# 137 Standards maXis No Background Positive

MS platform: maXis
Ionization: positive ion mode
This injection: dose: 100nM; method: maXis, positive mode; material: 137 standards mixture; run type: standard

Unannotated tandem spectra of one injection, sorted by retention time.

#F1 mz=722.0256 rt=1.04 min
strong (>30%): 644.0090
medium (5-30%): 705.9728 645.0101 644.1155 643.0738 635.2436 602.0267 585.8340 581.2096 554.8027 540.8582 534.8877 531.1976 519.9863 509.6617 501.6956 466.7966 444.8092 399.2138 393.3018 378.9788 346.9891 346.9039 325.2734 296.9049 255.1160 133.9809 129.0499

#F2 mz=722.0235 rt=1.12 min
strong (>30%): 644.0104
medium (5-30%): 645.0924 645.0078 610.4244 584.7332 573.7281 540.1238 528.9069 528.7542 502.8678 454.8568 451.7502 424.9497 422.8578 414.2561 394.3120 392.2147 364.8968 336.8369 317.0443 296.9253 278.9313 243.9936 161.0124 156.9466 154.9855 109.0266 101.0175

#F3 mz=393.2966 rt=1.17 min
strong (>30%): 150.0249 149.0218
medium (5-30%): 393.2998 378.3475 351.2946 347.1879 296.8740 290.8898 275.1165 254.9474 234.9527 226.9292 219.1362 194.9583 188.9350 182.9982 176.9334 157.0266 156.9444 154.9509 152.9530 151.0266 148.9849 140.9967 134.9908 131.1042 121.0306 109.0993

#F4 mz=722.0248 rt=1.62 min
strong (>30%): 644.0067
medium (5-30%): 701.9390 657.9802 646.0251 645.0122 644.1086 627.0839 625.8300 605.6845 568.7122 558.3538 526.1202 480.8997 470.8347 447.9178 413.0111 394.2965 392.0497 388.9188 378.8351 360.9773 359.0084 334.9207 324.0775 265.1807 210.9537 160.0252 101.0036

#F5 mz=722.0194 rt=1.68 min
strong (>30%): 644.0093
medium (5-30%): 702.0388 677.9402 645.0208 620.1981 608.8489 590.0814 562.6978 548.7515 528.8092 460.8162 445.0529 418.9833 415.9735 405.2305 394.2924 368.8989 361.0112 356.9434 355.8400 336.9903 326.9071 318.9764 301.2124 233.0824 207.0537 164.9231 101.0055

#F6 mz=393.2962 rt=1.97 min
strong (>30%): 149.0225
medium (5-30%): 393.2984 391.2940 370.2552 329.1700 315.1534 314.8795 313.2083 311.1676 309.1510 255.2210 253.9459 235.1050 224.0425 223.0794 222.8271 217.9313 214.9015 198.0039 194.9444 193.0670 168.0395 151.0266 149.0465 137.1729 121.0284 115.9735 112.9732

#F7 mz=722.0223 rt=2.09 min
strong (>30%): 644.0060
medium (5-30%): 677.9512 646.0396 645.0107 644.0881 602.7767 602.0358 600.0417 593.7086 582.0204 520.7532 507.7880 462.9352 419.8827 413.2897 410.8926 396.9495 388.0723 381.7696 363.2241 353.8104 335.0552 299.8889 296.8945 284.9228 221.0473 216.9200 215.1289

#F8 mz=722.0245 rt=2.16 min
strong (>30%): 644.0103
medium (5-30%): 705.9822 701.9819 693.9561 645.0140 582.8649 577.0053 539.9947 528.7864 521.0845 520.1729 519.7286 499.9435 479.2184 413.2656 398.8451 365.9192 364.9236 323.1262 321.3847 316.0647 302.8846 282.9398 238.8570 234.8309 165.9229 164.9180 136.9821

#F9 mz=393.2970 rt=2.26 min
strong (>30%): 149.0240
medium (5-30%): 347.1859 334.8770 329.9984 328.1772 327.1976 326.2713 325.2162 311.1584 257.0219 247.9533 247.1588 234.9822 233.0157 207.0652 193.0616 191.9776 189.0007 186.9103 185.0099 167.0335 157.0142 150.0291 122.0322 121.0307 98.9562 80.9429 79.0581

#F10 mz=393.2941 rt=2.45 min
strong (>30%): 149.0235
medium (5-30%): 393.2958 365.1968 354.1956 347.1847 341.2554 335.1862 316.2625 314.8747 284.8993 272.0518 255.9393 252.1055 247.0743 243.1621 236.9252 219.0950 211.0200 194.8861 193.1085 164.9154 157.0340 151.0266 150.0253 133.0186 116.9711 114.9844 105.0715

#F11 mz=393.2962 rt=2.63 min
strong (>30%): 149.0223
medium (5-30%): 333.2566 327.1690 325.1483 323.1512 311.9924 298.8778 267.1201 266.0523 256.9135 253.0567 219.0186 212.9536 203.0599 185.9711 178.9441 176.9737 165.0321 151.0213 150.0316 149.0616 145.1005 129.0478 125.0349 123.1151 112.9682 101.0016 74.9519

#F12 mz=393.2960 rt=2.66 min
strong (>30%): 393.2985 149.0236
medium (5-30%): 375.9619 369.2009 349.2151 347.1885 338.9457 331.2181 328.1702 327.1698 311.1674 254.9482 253.9525 247.0902 227.9336 200.9522 191.9529 172.9925 151.0243 150.0292 142.0753 133.0990 130.9769 126.8577 123.1217 121.0285 101.0016 90.9726

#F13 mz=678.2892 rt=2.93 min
strong (>30%): 359.0971 147.0916
medium (5-30%): 636.7714 457.2345 456.7295 360.1007 341.0895 148.0949
weak (<5%): 457.2809 414.1752 373.9714 354.9180 300.1575 127.0345

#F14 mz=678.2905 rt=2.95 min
strong (>30%): 359.0996 147.0905
medium (5-30%): 643.9719 636.2825 635.7589 538.0081 511.2385 486.2063 485.7330 477.9778 457.2278 456.7239 456.2145 448.7252 398.8329 373.2029 360.0988 313.1731 263.2127 240.1367 203.1135 196.0116 176.9974 157.0190 148.0942 147.1309 106.0150 65.9428

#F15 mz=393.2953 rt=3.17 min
strong (>30%): 149.0224
medium (5-30%): 393.2964 336.8809 309.1477 295.1947 283.2008 247.1557 238.9615 236.9346 222.1334 219.0929 212.9652 211.0634 207.1196 202.9551 194.9389 190.9653 180.1108 179.0476 175.9438 174.9906 166.9950 162.9835 155.0401 154.9832 150.0243 143.1031 127.0839

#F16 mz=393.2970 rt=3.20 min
strong (>30%): 149.0240
medium (5-30%): 332.2194 329.1757 315.2418 313.2034 311.1675 293.1625 288.8929 286.8623 279.8618 234.9588 215.9403 212.9013 194.9472 167.0386 163.1434 156.9843 155.9771 150.0242 150.0072 134.9770 123.1150 121.0304 118.9445 116.9629 112.1225 94.1107 72.0934

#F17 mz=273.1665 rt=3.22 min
strong (>30%): 273.1664
medium (5-30%): 271.1542 255.0750 254.9152 247.0962 238.8969 226.2170 222.0089 218.8891 215.1260 213.0927 213.0231 202.8785 200.9210 197.1070 194.9887 189.9611 188.0671 187.0244 185.0504 179.9667 174.9879 172.9113 156.9568 154.9286 152.9456 136.0113 134.9284

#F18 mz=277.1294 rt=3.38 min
strong (>30%): 232.0704 231.0767 230.0724 167.0726
medium (5-30%): 233.0746 204.0385 203.0327 202.0412 201.0365 168.0750
weak (<5%): 195.1019 194.0986 180.0791 169.0744 167.1013 149.0238 116.0034

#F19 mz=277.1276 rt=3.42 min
strong (>30%): 232.0708 231.0759 230.0734 167.0735
medium (5-30%): 234.0798 233.0739 204.0374 202.0426 201.0360 194.0968 179.1064 168.0766 125.0141 118.0617
weak (<5%): 259.0144 215.9842 203.0327 202.0780 199.1638 195.0995 147.0726 118.0897

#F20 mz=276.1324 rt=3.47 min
strong (>30%): 232.0715 230.0720 167.0726
medium (5-30%): 231.0757 204.0367 203.0383 202.0419 201.0376 168.0755
weak (<5%): 246.9117 233.1219 233.0715 228.0558 216.0367 202.8757 194.0951 167.9983 125.0140 119.0681 91.0522

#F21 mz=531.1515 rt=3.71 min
strong (>30%): 325.0460 317.0504 315.0515
medium (5-30%): 531.1498 327.0457 326.0482 318.0492 316.0528 302.0266 300.0266 299.0383 297.0394
weak (<5%): 313.2026 310.0269 259.0029

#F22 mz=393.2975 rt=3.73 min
strong (>30%): 187.0858 149.0217
medium (5-30%): 393.2940 389.9542 377.0142 347.1975 316.2625 309.1501 296.9355 283.9069 274.0819 269.0729 268.9849 254.9463 252.9332 243.9718 239.0228 188.0872 180.0306 174.9846 167.0411 156.9443 133.0828 128.0582 125.0081 121.0262 101.0004 95.0599

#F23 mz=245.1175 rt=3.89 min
strong (>30%): 169.0971 151.0866
medium (5-30%): 170.1005 152.0887 123.0910 99.0901
weak (<5%): 228.1007 122.0462 110.0577

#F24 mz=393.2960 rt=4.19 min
strong (>30%): 149.0210
medium (5-30%): 393.2947 351.2469 349.2168 348.1904 319.1434 315.2382 312.9728 311.1869 303.1442 296.1378 282.1245 281.2237 249.1599 237.0539 205.9025 203.0258 201.0592 199.9585 194.9361 174.9905 158.9030 157.1039 154.9856 149.0640 129.0478 121.1116 110.0691

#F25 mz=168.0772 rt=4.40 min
strong (>30%): 166.0542 165.0418 164.0231 163.0418 160.0351 158.0436 154.0653 152.0250 143.0269 140.0574 137.0239 133.0551 132.0391 131.0268 103.1140 101.1081 98.9423 93.0471 90.9023

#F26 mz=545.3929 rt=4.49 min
strong (>30%): 545.3922
medium (5-30%): 430.8541 391.1735 388.2756 387.2716 386.2653 379.0552 363.7924 353.3055 349.1700 347.1744 344.2613 324.2775 312.8951 301.1763 288.1598 280.9968 259.1293 212.0115 203.9217 199.1517 197.1320 186.0848 185.1368 116.0805 107.9725 100.1110 86.0946

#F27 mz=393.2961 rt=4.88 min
strong (>30%): 149.0230 121.0262
medium (5-30%): 393.2921 335.0332 333.1329 329.1753 313.1027 307.1333 295.1978 275.1196 244.1301 230.0602 212.9185 211.1152 194.9471 187.1004 170.9199 167.0282 160.0074 158.9731 150.0274 146.8610 145.0980 129.0658 123.1017 112.0761 111.0452 110.9802

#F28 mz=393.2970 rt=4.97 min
strong (>30%): 149.0224
medium (5-30%): 393.3008 391.2151 376.6706 356.3048 350.3299 329.1778 325.1587 311.1664 286.9361 254.9414 227.1296 223.0674 221.1358 212.0983 207.0477 196.0700 189.0141 187.1602 168.9580 151.0289 150.0318 145.0979 138.9715 121.1027 121.0174 98.0977 95.0889

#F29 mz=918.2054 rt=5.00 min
strong (>30%): 644.0093
medium (5-30%): 646.0168 645.0175 644.1241 297.2410 132.9841
weak (<5%): 828.3881 766.0623 760.5316 753.0121 706.0786 646.7794 646.0939 620.1380 583.5700 559.0673 550.8718 505.7424 505.0854 484.8437 467.7080 315.2026 312.9091 312.1391 267.1555 227.2075 219.0742 203.0653

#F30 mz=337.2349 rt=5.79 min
strong (>30%): 337.2348
medium (5-30%): 331.2127 296.1551 263.8453 261.1591 260.9600 243.1125 219.0508 216.0133 212.8606 197.9703 194.9860 185.1343 182.9901 181.1607 179.9668 178.9039 172.9531 164.9231 157.0116 129.0531 127.0354
weak (<5%): 319.2178 298.6955 296.2577 218.8714 217.9870 214.9919
